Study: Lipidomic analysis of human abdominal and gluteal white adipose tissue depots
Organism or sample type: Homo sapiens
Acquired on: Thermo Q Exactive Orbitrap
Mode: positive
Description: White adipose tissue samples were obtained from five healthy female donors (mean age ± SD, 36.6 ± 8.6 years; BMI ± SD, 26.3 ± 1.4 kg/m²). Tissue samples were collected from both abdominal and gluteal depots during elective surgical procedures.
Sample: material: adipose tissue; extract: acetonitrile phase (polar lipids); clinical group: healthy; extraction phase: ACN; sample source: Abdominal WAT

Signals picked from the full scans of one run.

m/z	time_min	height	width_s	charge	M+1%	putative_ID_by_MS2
744.555	11.39	3.3e6	13	1	44
746.569	11.39	1.4e6	16	1	42
753.589	11.39	1.2e6	13	1	43	C41H83N2NaO6P+
714.545	11.44	1.1e6	13	1	40	C40H77NO7P+
718.540	11.49	7.4e6	14	1	45
757.624	11.49	2.3e6	19	1	47	C43H86N2O6P+
738.544	11.49	1.6e6	14	1	46	C42H77NO7P+
740.522	11.49	1.1e6	14	1	49
796.077	11.49	7.5e5	14	-	-
786.602	11.53	1.9e8	16	1	49	C44H85NO8P+
808.583	11.53	3.0e7	16	1	49
768.556	11.53	1.7e7	13	1	48
876.571	11.53	3.4e6	16	1	48
809.084	11.53	1.5e6	14	1	21
824.558	11.53	1.4e6	13	1	54	C44H84KNO8P+
893.563	11.53	8.5e5	16	1	53
797.591	11.53	8.0e5	11	2	51
794.569	11.53	5.6e5	13	-	-
790.535	11.57	2.4e6	13	1	51
786.678	11.57	1.2e6	19	1	39
812.518	11.57	8.2e5	13	1	53
748.587	11.62	2.7e6	19	1	50	C41H82NO8P [M+H]+
752.560	11.71	1.6e6	16	1	49
744.556	11.80	8.9e6	13	1	45	C41H78NO8P [M+H]+
776.560	11.80	2.3e6	13	1	48	C45H79NO7P+
766.537	11.80	1.3e6	13	1	48
848.273	11.80	1.2e6	11	1	77
714.545	11.80	9.7e5	16	1	47	C40H77NO7P+
788.520	11.80	5.6e5	13	1	50
834.599	11.84	8.0e5	19	1	54
812.617	11.89	8.3e6	19	1	50	PC 38:3, C46H86NO8P [M+H]+
766.574	11.89	3.1e6	21	1	48	C44H81NO7P+
744.592	11.93	3.3e7	19	1	46
684.205	11.93	2.4e7	13	1	66
537.537	11.93	9.5e6	16	1	38
559.519	11.93	5.5e6	16	1	37
794.607	11.93	5.2e6	19	1	50	C46H84NO7P [M+H]+
582.595	11.93	1.8e6	16	1	38
774.602	11.98	3.6e6	21	1	48
718.576	12.02	6.3e6	24	1	47	PC O-32:1, C40H80NO7P [M+H]+
772.620	12.06	3.6e6	27	1	47	PC O-36:2, C44H86NO7P [M+H]+
740.559	12.06	6.3e5	27	-	-
1146.329	12.11	2.4e6	11	1	112
770.572	12.15	7.8e5	16	1	51	C43H81NO8P+
679.432	12.20	2.4e6	13	1	45
589.481	12.20	1.1e6	13	1	39
724.491	12.20	8.9e5	13	1	46
745.624	12.20	7.9e5	13	-	-	C42H86N2O6P+
717.388	12.20	7.3e5	13	1	42
752.560	12.24	2.4e7	11	1	48
770.606	12.24	1.3e7	19	1	47
702.545	12.24	9.8e6	13	1	44	C39H77NO7P+
746.606	12.24	9.7e6	21	1	45
774.542	12.24	4.1e6	11	1	50	C43H78NNaO7P+
796.622	12.24	1.9e6	29	1	46
796.524	12.24	1.8e6	11	1	47
792.589	12.24	1.8e6	16	1	51
724.527	12.24	1.7e6	13	1	44	C39H76NO7P [M+Na]+
778.575	12.24	1.6e6	11	1	47	C45H80NO7P [M+H]+
453.442	12.24	1.1e6	11	1	36
838.633	12.24	7.3e5	19	1	56
563.466	12.24	6.7e5	11	-	-
800.617	12.29	8.4e5	19	1	53	C45H87NO8P+
758.607	12.29	8.0e5	43	-	-	C43H84NO7P [M+H]+
720.591	12.33	1.8e6	24	1	44	PC O-32:0, C40H82NO7P [M+H]+
636.558	12.38	6.8e5	11	1	46	C39H74NO5+
641.513	12.38	6.0e5	13	1	42
615.497	12.47	1.1e6	13	1	43
610.542	12.47	9.8e5	13	1	42
624.237	12.51	7.0e6	16	1	60
728.560	12.55	1.6e7	14	1	45	C41H79NO7P+
750.542	12.55	3.0e6	14	1	47
772.523	12.55	1.3e6	14	1	47
811.669	12.60	4.7e6	22	1	51	SM 42:3;O2, C47H91N2O6P [M+H]+
788.618	12.69	6.0e7	19	1	49	PC 36:1, C44H86NO8P [M+H]+
810.599	12.69	5.7e6	22	1	49	C44H86NNaO8P+
878.587	12.74	7.4e5	19	1	47
942.696	12.74	6.9e5	11	1	64
762.602	12.83	4.1e6	22	1	44	PC 34:0, C42H84NO8P [M+H]+
754.577	12.83	1.8e6	14	1	49	C43H81NO7P+
815.636	12.83	5.6e5	48	-	-
922.292	12.87	8.8e5	14	1	86
785.587	12.92	5.8e5	16	-	-
759.639	12.96	8.9e6	19	1	46	SM 38:1;O2, C43H87N2O6P [M+H]+
746.572	12.96	6.8e6	13	1	46
768.553	12.96	1.2e6	13	1	48
814.633	12.96	1.1e6	51	-	-	PC 38:2, C46H88NO8P [M+H]+
781.622	12.96	9.1e5	16	1	44	C43H87N2O6P [M+Na]+
785.655	13.00	6.1e6	21	1	49	SM 40:2;O2, C45H89N2O6P [M+H]+
807.636	13.00	6.0e5	19	1	53	C45H89N2NaO6P+
548.505	13.14	5.4e6	13	1	40	C35H66NO3+
569.434	13.14	3.4e6	13	1	39
576.536	13.14	1.0e6	13	1	42
553.461	13.14	9.9e5	13	1	43
758.224	13.18	2.3e7	13	1	73
780.591	13.18	7.2e5	13	1	39	C45H83NO7P+
772.623	13.50	3.1e6	24	1	47	PC O-36:2, C44H86NO7P [M+H]+
565.568	13.54	1.1e7	16	1	40
587.550	13.54	7.5e6	14	1	42
610.626	13.54	1.9e6	14	1	43
638.574	13.54	5.9e5	14	1	42	DG 36:2, C39H72O5 [M+NH4]+
730.576	13.68	5.1e6	13	1	46	C41H81NO7P+
752.559	13.68	1.2e6	13	1	48
617.513	13.68	1.1e6	14	1	44
612.558	13.68	7.1e5	14	1	40	DG 34:1, C37H70O5 [M+NH4]+
799.671	13.72	2.7e6	24	1	49	SM 41:2;O2, C46H91N2O6P [M+H]+
773.655	13.72	2.3e6	19	1	43	SM 39:1;O2, C44H89N2O6P [M+H]+
698.257	13.77	9.5e6	13	1	69
997.313	13.90	6.3e5	11	1	90
996.312	13.90	6.1e5	11	-	-
813.686	13.95	1.3e7	19	1	54	SM 42:2;O2, C47H93N2O6P [M+H]+
835.668	13.95	1.4e6	19	1	53	C47H93N2NaO6P+
481.474	13.99	2.6e6	13	1	31	C30H61N2O2+
832.242	14.31	2.2e7	13	1	80
827.702	14.31	5.6e5	35	1	52
647.460	14.40	2.4e7	11	1	46
787.671	14.40	2.0e7	22	1	50
809.652	14.40	2.1e6	22	1	51
429.241	14.40	7.0e5	924	-	-
772.276	14.94	5.5e6	14	1	77
593.600	15.08	3.4e6	14	1	41
615.582	15.08	2.3e6	14	1	42
801.686	15.12	5.7e6	24	1	52
823.668	15.12	6.3e5	24	1	51
906.261	15.30	2.2e7	13	1	87
682.600	15.52	5.9e5	13	1	49	C41H76O6 [M+NH4]+
815.702	15.83	6.0e6	27	1	52	SM 42:1;O2, C47H95N2O6P [M+H]+
837.684	15.83	6.2e5	27	1	54
846.295	15.97	3.5e6	11	1	83
980.280	16.24	2.5e7	13	1	95
920.313	16.91	2.5e6	13	1	89
1054.299	17.09	3.1e7	14	1	103
721.578	17.18	1.3e6	14	1	46
699.597	17.18	1.1e6	14	1	50
995.333	17.73	1.6e6	11	1	86
994.332	17.73	1.6e6	11	-	-
1128.318	17.86	2.6e7	14	1	112
1068.352	18.45	9.4e5	13	1	98
818.725	18.62	7.0e5	22	1	56
766.694	18.62	6.9e5	22	1	54	TG 44:1, C47H88O6 [M+NH4]+
823.681	18.62	6.2e5	22	1	54
771.649	18.62	5.7e5	22	1	56
792.709	18.71	7.0e5	35	1	57	TG 46:2, C49H90O6 [M+NH4]+
797.665	18.71	6.1e5	32	1	52
825.696	19.61	1.5e6	29	1	52	C51H94O6 [M+Na]+
820.741	19.65	1.7e6	32	1	60	TG 48:2, C51H94O6 [M+NH4]+
705.584	19.70	1.5e6	16	1	48
846.756	19.74	2.6e6	16	1	64	TG 50:3, C53H96O6 [M+NH4]+
851.711	19.74	2.1e6	16	1	60	C53H96O6 [M+Na]+
898.788	19.74	1.7e6	16	1	62	TG 54:5, C57H100O6 [M+NH4]+
794.725	19.74	1.6e6	21	1	54
903.743	19.74	1.3e6	16	1	61	C57H100O6 [M+Na]+
799.680	19.74	1.2e6	21	1	57
700.629	19.74	8.5e5	16	1	45
872.772	19.87	1.9e6	19	1	63
877.727	19.87	1.6e6	19	1	59
768.709	19.92	6.9e5	16	1	53
900.803	20.67	4.1e6	13	1	65
905.758	20.67	3.4e6	13	1	63
921.732	20.67	6.5e5	13	1	61
848.772	20.72	5.2e6	16	1	58	TG 50:2, C53H98O6 [M+NH4]+
853.727	20.72	3.9e6	16	1	57	C53H98O6 [M+Na]+
869.700	20.72	6.4e5	16	1	58
874.787	20.81	7.9e6	13	1	60
879.743	20.81	5.8e6	16	1	59
895.716	20.81	1.0e6	13	1	61
822.756	20.85	3.8e6	16	1	56	TG 48:1, C51H96O6 [M+NH4]+
827.711	20.90	2.6e6	16	1	57	C51H96O6 [M+Na]+
735.540	20.94	9.6e5	14	1	48
796.741	21.08	1.2e6	16	1	55	TG 46:0, C49H94O6 [M+NH4]+
801.696	21.08	9.8e5	16	1	52
902.819	21.61	4.2e6	16	1	64	TG 54:3, C57H104O6 [M+NH4]+
907.774	21.61	3.3e6	16	1	63	C57H104NaO6+
923.748	21.61	5.6e5	13	1	63
876.803	21.74	1.0e7	13	1	62	TG 52:2, C55H102O6 [M+NH4]+
881.758	21.74	7.8e6	13	1	61	C55H102O6 [M+Na]+
897.732	21.74	1.2e6	13	1	63
850.788	21.96	4.2e6	16	1	60
855.743	21.96	3.5e6	16	1	58
824.772	22.19	9.2e5	19	1	58
829.727	22.23	7.9e5	16	1	57
904.835	22.81	1.3e6	13	1	67	TG 54:2, C57H106O6 [M+NH4]+
909.790	22.81	1.1e6	16	1	61	C57H106NaO6+
878.819	22.99	1.2e6	13	1	60	TG 52:1, C55H104O6 [M+NH4]+
883.774	22.99	1.0e6	13	1	65	C55H104O6 [M+Na]+
548.505	27.20	6.8e5	435	-	-
327.079	28.17	1.2e6	795	-	-
446.276	28.61	1.1e6	1266	-	-	C22H40NO8+
369.126	29.14	6.4e5	797	-	-	C21H22O4P+
418.245	29.18	1.1e6	1021	-	-	C20H36NO8+
395.365	29.18	7.4e5	1266	-	-	C24H47N2O2+
251.186	30.47	7.6e5	1694	-	-	C12H27O5+
279.160	30.60	1.2e6	800	-	-	C16H23O4+
393.299	30.77	8.3e5	1205	-	-
327.009	30.86	1.3e6	742	-	-
441.299	30.86	6.8e5	723	-	-
414.271	30.95	2.1e6	1053	-	-
251.047	31.17	5.9e5	1016	-	-
312.363	31.48	6.3e5	1309	-	-
352.898	31.97	1.2e6	595	1	5
